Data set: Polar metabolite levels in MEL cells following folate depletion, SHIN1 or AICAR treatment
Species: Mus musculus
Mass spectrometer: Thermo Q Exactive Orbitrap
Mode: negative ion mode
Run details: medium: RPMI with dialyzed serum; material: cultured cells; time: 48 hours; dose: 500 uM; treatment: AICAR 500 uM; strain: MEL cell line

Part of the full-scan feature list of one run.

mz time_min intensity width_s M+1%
448.004 10.17 1.2e5 11 -
510.104 10.17 1.2e5 14 -
375.011 10.17 1.1e5 14 -
510.073 10.17 1.1e5 21 37
447.990 10.17 9.7e4 14 -
71.014 10.20 9.9e5 14 -
529.081 10.20 6.9e5 16 18
337.072 10.20 6.7e5 11 -
158.993 10.20 6.4e5 14 -
487.099 10.20 5.7e5 11 13
364.052 10.20 3.5e5 14 -
138.980 10.20 3.5e5 14 -
499.071 10.20 2.3e5 9 -
377.035 10.20 1.7e5 14 -
293.051 10.20 1.6e5 39 -
341.047 10.20 1.6e5 11 -
363.052 10.20 1.5e5 14 -
317.051 10.20 1.3e5 21 -
545.076 10.20 1.2e5 9 -
243.014 10.20 1.0e5 16 -
112.040 10.20 9.6e4 41 -
228.014 10.20 8.2e4 9 -
162.012 10.20 7.9e4 23 -
112.004 10.20 7.2e4 20 -
334.078 10.24 5.4e5 25 11
944.141 10.24 2.7e5 11 34
243.098 10.24 2.1e5 14 -
152.996 10.24 2.0e5 18 -
323.028 10.24 1.5e5 14 -
185.056 10.24 1.2e5 11 -
321.094 10.24 1.1e5 25 -
366.082 10.24 8.6e4 11 -
514.082 10.26 1.2e5 8 21
202.072 10.28 6.1e5 16 9
507.053 10.28 2.7e5 8 8
203.067 10.28 2.7e5 14 -
73.029 10.28 2.2e5 14 -
331.007 10.28 1.8e5 9 -
306.066 10.28 1.6e5 11 -
219.051 10.28 1.0e5 16 -
307.030 10.28 7.7e4 16 -
168.990 10.32 1.1e6 11 -
143.994 10.32 9.9e5 14 -
361.017 10.32 7.8e5 11 12
176.020 10.32 7.0e5 11 -
219.014 10.32 4.9e5 23 -
72.009 10.32 4.6e5 14 -
161.045 10.32 4.2e5 27 -
628.058 10.32 2.4e5 14 -
322.044 10.32 2.3e5 11 -
346.018 10.32 2.1e5 9 -
130.022 10.32 2.1e5 23 -
293.175 10.32 1.8e5 134 -
204.015 10.32 1.8e5 16 -
236.041 10.32 1.7e5 14 -
332.062 10.32 1.6e5 32 -
341.108 10.32 1.5e5 30 -
290.088 10.32 9.4e4 14 -
356.046 10.32 7.8e4 11 -
353.053 10.36 8.2e5 14 10
111.009 10.36 7.1e5 21 6
143.035 10.36 5.3e5 14 -
100.985 10.36 4.6e5 134 -
343.042 10.36 4.3e5 14 18
379.030 10.36 2.6e5 16 -
171.041 10.36 2.6e5 12 -
367.052 10.36 2.1e5 27 -
334.047 10.36 2.1e5 14 -
352.057 10.36 1.8e5 14 -
157.014 10.36 1.8e5 28 -
218.030 10.36 1.5e5 23 -
83.014 10.36 1.3e5 23 -
214.035 10.36 1.3e5 16 -
229.046 10.36 1.3e5 12 -
294.993 10.36 1.3e5 25 -
234.061 10.36 1.1e5 30 -
265.020 10.36 1.0e5 11 -
115.040 10.36 8.2e4 32 -
378.032 10.36 8.0e4 18 -
231.051 10.40 1.0e6 12 9
383.046 10.40 5.6e5 14 14
291.083 10.40 5.6e5 14 11
401.057 10.40 5.0e5 14 -
409.042 10.40 4.3e5 14 13
275.040 10.40 3.8e5 57 -
85.029 10.40 3.0e5 25 -
419.067 10.40 1.8e5 14 -
427.053 10.40 1.6e5 14 -
204.999 10.40 1.6e5 46 -
260.088 10.40 1.4e5 25 -
248.040 10.40 1.3e5 30 -
408.046 10.40 1.2e5 14 -
262.056 10.40 9.5e4 30 -
390.036 10.40 8.0e4 12 -
153.030 10.43 2.8e5 14 -
229.083 10.43 2.4e5 14 -
371.047 10.43 2.3e5 32 -
245.030 10.43 2.2e5 16 -
261.025 10.43 1.7e5 59 -
152.980 10.43 1.6e5 16 -
389.057 10.43 9.6e4 25 -
372.970 10.43 7.8e4 14 -
342.047 10.43 7.6e4 14 -
94.993 10.43 7.4e4 39 -
239.016 10.47 8.3e5 12 -
247.030 10.47 6.6e5 14 -
407.027 10.47 4.9e5 14 18
330.047 10.47 2.5e5 28 -
350.073 10.47 1.6e5 25 -
406.031 10.47 1.4e5 14 -
399.042 10.47 1.2e5 12 -
258.025 10.47 1.1e5 18 -
390.981 10.47 1.0e5 12 -
424.041 10.47 1.0e5 9 -
135.971 10.47 1.0e5 32 -
233.077 10.47 7.9e4 21 -
241.012 10.47 7.4e4 12 -
341.072 10.51 6.7e5 23 15
351.037 10.51 6.3e5 16 11
260.041 10.51 4.8e5 14 7
425.038 10.51 3.7e5 14 -
423.022 10.51 3.6e5 12 -
410.563 10.51 2.8e5 14 -
382.550 10.51 2.6e5 14 -
295.030 10.51 2.4e5 14 -
415.036 10.51 2.3e5 9 -
228.997 10.51 2.1e5 14 -
325.077 10.51 2.1e5 25 -
153.019 10.51 2.1e5 25 -
866.128 10.51 1.7e5 14 31
254.697 10.51 1.7e5 14 -
432.558 10.51 1.7e5 14 -
350.041 10.51 1.5e5 16 -
453.112 10.51 1.2e5 14 -
394.062 10.51 1.1e5 16 -
198.954 10.51 1.1e5 25 -
388.966 10.51 8.9e4 9 -
232.924 10.51 8.1e4 30 -
223.046 10.51 8.0e4 16 -
172.958 10.55 4.5e5 34 -
409.053 10.55 3.1e5 12 -
116.983 10.55 2.7e5 43 -
489.993 10.55 2.5e5 16 -
188.020 10.55 2.2e5 14 -
276.072 10.55 1.8e5 12 -
358.041 10.55 1.5e5 14 -
310.988 10.55 1.4e5 12 -
288.036 10.55 1.3e5 48 -
182.993 10.55 1.2e5 25 -
247.045 10.55 1.1e5 21 -
167.997 10.55 1.1e5 9 -
511.962 10.55 1.0e5 14 33
154.947 10.55 1.0e5 23 -
422.026 10.55 8.9e4 12 -
402.068 10.55 8.9e4 16 -
140.012 10.59 8.3e5 11 -
377.016 10.59 7.2e5 11 15
395.027 10.59 6.2e5 14 10
369.031 10.59 2.4e5 11 -
376.020 10.59 2.0e5 11 -
242.030 10.59 1.7e5 18 -
245.971 10.59 1.3e5 12 -
232.046 10.59 1.3e5 16 -
387.041 10.59 8.6e4 9 -
215.019 10.59 8.4e4 21 -
365.017 10.63 6.1e5 14 -
102.019 10.63 4.5e5 7 -
229.011 10.63 3.1e5 16 -
105.015 10.63 3.0e5 7 -
201.051 10.63 1.4e5 11 -
394.031 10.63 1.4e5 21 -
385.025 10.63 1.2e5 11 -
184.025 10.63 1.1e5 14 -
335.073 10.63 9.3e4 18 -
335.006 10.63 9.3e4 9 -
228.051 10.63 9.0e4 16 -
294.083 10.63 8.9e4 28 -
219.062 10.63 8.2e4 11 -
312.093 10.63 8.0e4 16 -
249.042 10.63 7.9e4 12 -
323.031 10.63 7.8e4 9 -
86.025 10.66 8.0e5 7 -
350.053 10.66 1.8e5 11 -
236.041 10.66 1.7e5 16 -
358.955 10.66 1.6e5 16 -
279.981 10.66 1.4e5 21 -
116.035 10.66 1.3e5 64 -
414.050 10.66 1.1e5 11 -
141.030 10.70 6.0e5 16 -
280.977 10.70 5.3e5 21 -
371.017 10.70 2.8e5 14 -
127.001 10.70 2.5e5 18 -
422.038 10.70 2.0e5 16 -
406.023 10.70 1.9e5 11 -
142.014 10.70 1.8e5 16 -
327.027 10.70 1.7e5 14 -
228.012 10.70 1.6e5 11 -
111.020 10.70 1.5e5 25 -
208.993 10.70 1.2e5 14 -
103.051 10.70 1.0e5 9 -
105.008 10.70 8.3e4 9 -
357.020 10.70 8.2e4 14 -
515.066 10.70 8.2e4 17 11
107.023 10.74 1.1e6 18 -
333.059 10.74 1.0e6 14 -
105.023 10.74 9.9e5 16 -
105.016 10.74 7.7e5 18 -
391.031 10.74 7.2e5 14 -
384.042 10.74 6.8e5 11 13
474.948 10.74 4.0e5 11 -
437.033 10.74 3.7e5 14 -
203.000 10.74 2.2e5 18 -
474.974 10.74 1.2e5 11 -
129.006 10.74 1.0e5 9 -
109.040 10.74 7.6e4 14 -
291.016 10.78 9.6e5 14 -
198.986 10.78 9.1e5 21 -
105.015 10.78 7.9e5 14 -
247.026 10.78 7.6e5 11 -
219.031 10.78 6.0e5 14 -
71.014 10.78 4.6e5 48 -
133.009 10.78 4.5e5 11 -
133.018 10.78 3.9e5 11 -
274.980 10.78 3.6e5 14 -
348.038 10.78 3.0e5 11 -
296.962 10.78 2.7e5 14 -
316.936 10.78 2.5e5 14 -
556.973 10.78 2.4e5 9 -
131.015 10.78 2.3e5 11 -
246.030 10.78 2.3e5 9 -
292.067 10.78 2.3e5 21 -
133.021 10.78 2.2e5 11 -
105.047 10.78 2.2e5 9 -
378.961 10.78 2.0e5 9 -
522.053 10.78 1.8e5 16 -
194.946 10.78 1.8e5 11 -
90.752 10.78 1.7e5 14 -
105.028 10.78 1.6e5 18 -
218.035 10.78 1.4e5 14 -
105.008 10.78 1.4e5 9 -
224.978 10.78 1.4e5 11 -
105.010 10.78 1.1e5 16 -
91.022 10.78 1.0e5 71 -
496.955 10.78 9.9e4 11 -
133.054 10.78 9.6e4 9 -
502.950 10.80 7.2e4 14 16
274.024 10.82 3.2e5 7 -
168.990 10.82 2.9e5 9 -
480.982 10.82 2.7e5 14 -
105.024 10.82 2.6e5 18 -
352.981 10.82 2.6e5 14 -
360.944 10.82 2.3e5 14 -
290.020 10.82 2.3e5 16 -
365.053 10.82 2.3e5 9 -
104.990 10.82 2.3e5 21 -
580.059 10.82 2.2e5 11 -
96.977 10.82 2.0e5 18 -
347.001 10.82 1.9e5 9 -
174.947 10.82 1.7e5 16 -
536.069 10.82 1.4e5 16 -
319.030 10.82 1.3e5 16 -
105.012 10.82 1.1e5 18 -
96.985 10.82 8.1e4 9 -
320.030 10.85 7.9e5 23 -
337.082 10.85 7.7e5 11 -
507.042 10.85 4.2e5 8 18
277.037 10.85 4.0e5 14 -
125.024 10.85 1.3e5 9 -
237.025 10.85 1.1e5 14 -
629.137 10.85 1.0e5 9 -
506.046 10.87 1.0e5 9 -
161.045 10.89 5.0e5 11 -
105.048 10.89 1.5e5 9 -
467.044 10.89 1.2e5 11 -
146.993 10.93 1.0e6 11 -
289.032 10.93 8.5e5 14 -
407.007 10.93 6.6e5 11 -
146.009 10.93 3.5e5 9 -
310.988 10.93 3.4e5 9 -
336.057 10.93 3.0e5 64 -
445.053 10.93 2.2e5 11 -
259.056 10.93 2.1e5 9 -
426.982 10.97 7.2e5 14 -
78.959 10.97 7.1e5 23 -
385.026 10.97 3.5e5 29 -
504.958 10.97 1.3e5 8 -
134.989 11.01 7.4e5 9 -
105.757 11.01 3.1e5 36 -
403.555 11.01 1.7e5 11 -
437.005 11.04 7.8e5 14 -
534.969 11.04 6.2e5 25 -
86.001 11.04 6.0e5 16 -
135.017 11.04 5.5e5 20 -
751.961 11.04 3.8e5 14 -
244.961 11.04 3.7e5 16 -
625.936 11.04 2.9e5 9 -
705.971 11.04 2.4e5 11 -
497.054 11.04 2.3e5 9 -
207.093 11.04 2.2e5 16 -
74.001 11.04 1.9e5 20 -
146.046 11.08 6.7e5 11 -
545.967 11.08 4.8e5 18 -
184.001 11.08 3.8e5 11 -
152.995 11.08 3.5e5 18 -
161.026 11.08 3.1e5 41 -
262.972 11.08 2.9e5 9 -
91.720 11.08 1.4e5 11 -
350.041 11.12 9.4e5 43 -
134.987 11.12 9.2e5 11 -
135.021 11.12 8.3e5 16 -
145.014 11.12 7.2e5 25 -
228.983 11.12 7.0e5 11 -
379.032 11.12 6.6e5 27 -
307.047 11.12 6.6e5 25 -
135.039 11.12 6.4e5 25 -
279.052 11.12 6.0e5 50 -
252.490 11.12 5.6e5 11 -
392.903 11.12 5.2e5 14 -
452.983 11.12 4.2e5 14 -
158.925 11.12 4.1e5 11 -
528.458 11.12 3.7e5 9 -
189.004 11.12 3.1e5 27 -
271.463 11.12 3.0e5 11 -
713.505 11.12 1.9e5 32 -
81.778 11.12 1.8e5 11 -
81.777 11.12 1.7e5 11 -
505.948 11.14 3.2e5 15 -
135.041 11.16 5.4e5 25 -
282.019 11.16 4.5e5 11 -
135.043 11.16 4.5e5 11 -
137.036 11.16 3.2e5 20 -
506.037 11.16 2.3e5 11 -
187.024 11.16 1.5e5 20 -
374.036 11.19 7.3e5 18 -
135.021 11.19 5.2e5 7 -
391.031 11.19 3.7e5 11 -
704.987 11.19 3.4e5 11 -
479.108 11.19 1.7e5 20 -
422.992 11.23 9.1e5 36 -
134.988 11.23 5.5e5 11 -
364.082 11.23 4.3e5 11 -
189.051 11.23 3.9e5 14 -
338.072 11.23 2.5e5 9 -
255.232 11.23 1.8e5 198 -
102.019 11.23 1.6e5 16 -
157.012 11.27 7.8e5 48 -
207.024 11.27 5.1e5 11 -
136.035 11.27 4.1e5 9 -
103.051 11.27 3.8e5 14 -
319.043 11.27 3.4e5 14 -
306.046 11.27 3.3e5 11 -
438.021 11.27 2.8e5 32 -
507.103 11.27 2.6e5 11 -
742.069 11.31 6.5e5 14 -
309.506 11.31 4.1e5 11 -
362.050 11.31 1.7e5 11 -
229.999 11.31 9.8e4 25 -
467.044 11.35 6.3e5 11 -
157.025 11.35 5.5e5 11 -
113.024 11.35 5.4e5 48 -
115.003 11.35 5.2e5 14 -
158.009 11.35 4.2e5 11 -
306.076 11.35 4.0e5 43 -
114.019 11.35 3.7e5 20 -
88.040 11.35 3.3e5 41 -
549.141 11.35 2.8e5 7 -
113.035 11.35 1.8e5 16 -
603.104 11.38 5.6e5 16 -
194.996 11.38 1.5e5 11 -
471.076 11.38 1.4e5 14 -
588.112 11.38 1.2e5 11 -
110.024 11.38 1.0e5 90 -
241.057 11.42 8.2e5 14 -
425.080 11.42 7.5e5 16 -
589.107 11.42 4.0e5 14 -
120.025 11.42 3.4e5 11 -
380.015 11.42 2.2e5 11 -
395.082 11.42 1.5e5 11 -
141.030 11.42 1.1e5 9 -
422.999 11.46 5.3e5 9 -
239.003 11.46 4.2e5 30 -
161.009 11.46 4.0e5 50 -
310.988 11.46 3.6e5 43 -
426.031 11.46 3.3e5 16 -
131.035 11.46 3.2e5 23 -
206.030 11.46 2.6e5 14 -
429.087 11.46 2.3e5 11 -
400.993 11.46 2.1e5 11 -
493.104 11.46 1.9e5 9 -
243.014 11.46 1.9e5 11 -
130.051 11.46 1.7e5 83 -
135.043 11.46 1.5e5 14 -
135.047 11.46 1.4e5 11 -
223.047 11.46 1.2e5 18 -
230.068 11.46 1.1e5 11 -
152.995 11.46 9.9e4 14 -
604.107 11.46 9.4e4 11 -
170.046 11.46 7.9e4 18 -
349.054 11.50 2.7e5 16 -
84.009 11.50 2.6e5 248 -
